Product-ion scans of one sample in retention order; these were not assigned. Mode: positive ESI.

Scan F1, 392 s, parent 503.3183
445.313 11
446.318 4
501.298 3
503.319 100

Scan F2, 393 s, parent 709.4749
191.105 4
267.158 6
707.402 5
709.470 100

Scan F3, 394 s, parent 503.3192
445.314 16
446.320 3
447.324 1
465.337 2
501.297 3
503.319 100

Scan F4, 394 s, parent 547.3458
140.069 1
222.901 1
263.129 1
427.274 1
489.338 10
490.341 3
507.261 1
547.345 100

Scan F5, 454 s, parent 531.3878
276.904 3
531.386 100

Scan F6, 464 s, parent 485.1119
80.947 7
229.075 5
375.170 6
485.114 100

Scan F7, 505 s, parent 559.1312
356.069 1
559.130 100

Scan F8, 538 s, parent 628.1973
223.061 43
225.044 12
267.002 9
281.049 15
285.012 32
299.061 31
355.070 100
356.070 27
357.070 19
371.095 15

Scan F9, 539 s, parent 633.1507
225.053 1
285.015 1
299.076 1
300.062 1
301.065 2
355.073 1
356.069 2
357.070 2
631.255 1
633.149 100

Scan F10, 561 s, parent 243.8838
83.059 7
115.962 11
124.086 100
133.971 8
144.054 7
148.087 10
185.080 6
194.866 6
210.884 7
228.889 6

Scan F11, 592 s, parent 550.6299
156.840 5
191.034 5
253.142 4
265.108 4
548.523 14
550.627 100

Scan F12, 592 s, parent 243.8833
115.962 11
124.086 100
133.971 6
143.971 6
148.085 19
192.869 13
210.883 10
212.878 9
228.894 13
230.867 7

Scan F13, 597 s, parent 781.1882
223.064 2
284.814 2
299.057 2
301.062 2
355.072 3
356.073 5
357.067 2
371.100 2
373.095 2
781.188 100

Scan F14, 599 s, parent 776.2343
223.064 46
281.048 26
299.061 43
341.018 24
355.069 100
356.069 49
357.069 14
359.028 56
371.099 62
429.086 36

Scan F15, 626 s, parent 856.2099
123.041 5
167.056 4
299.064 9
335.146 5
355.070 16
357.067 24
359.026 4
373.099 6
431.084 7
856.210 100

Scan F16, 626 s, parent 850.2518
223.063 27
299.061 21
355.069 100
356.067 44
357.065 24
359.026 36
371.098 34
372.104 18
429.086 22
430.087 16

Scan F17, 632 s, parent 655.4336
115.963 3
323.181 2
417.244 3
445.273 20
446.278 7
460.295 71
461.300 28
462.303 4
653.449 2
655.432 100

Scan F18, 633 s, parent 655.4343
123.039 3
255.134 3
418.250 4
443.288 6
445.272 14
446.277 6
460.296 59
461.297 24
462.291 4
655.433 100

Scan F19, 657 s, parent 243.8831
74.938 12
124.085 100
133.972 42
143.968 15
145.964 9
148.085 21
151.985 9
192.874 10
202.869 10
210.883 9

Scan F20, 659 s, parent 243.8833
107.058 14
115.963 9
124.086 100
133.974 31
135.969 9
143.970 11
148.086 32
202.869 12
228.892 10
230.880 10

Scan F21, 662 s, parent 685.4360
82.944 6
90.975 8
123.040 11
158.963 6
190.901 5
216.919 5
226.951 6
273.139 5
283.115 6
685.440 100

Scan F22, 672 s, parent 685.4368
685.331 1
685.437 100

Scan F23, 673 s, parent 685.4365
685.436 100

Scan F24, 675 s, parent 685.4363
685.437 100

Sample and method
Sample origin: Mus musculus
Acquired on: maXis
Study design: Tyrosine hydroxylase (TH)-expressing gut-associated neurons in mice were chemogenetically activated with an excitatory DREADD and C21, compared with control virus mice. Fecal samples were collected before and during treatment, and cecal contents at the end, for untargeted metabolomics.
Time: day 5 of C21
Treatment: control virus (no DREADD) with C21
Material: feces
Genotype: TH-Cre
MassIVE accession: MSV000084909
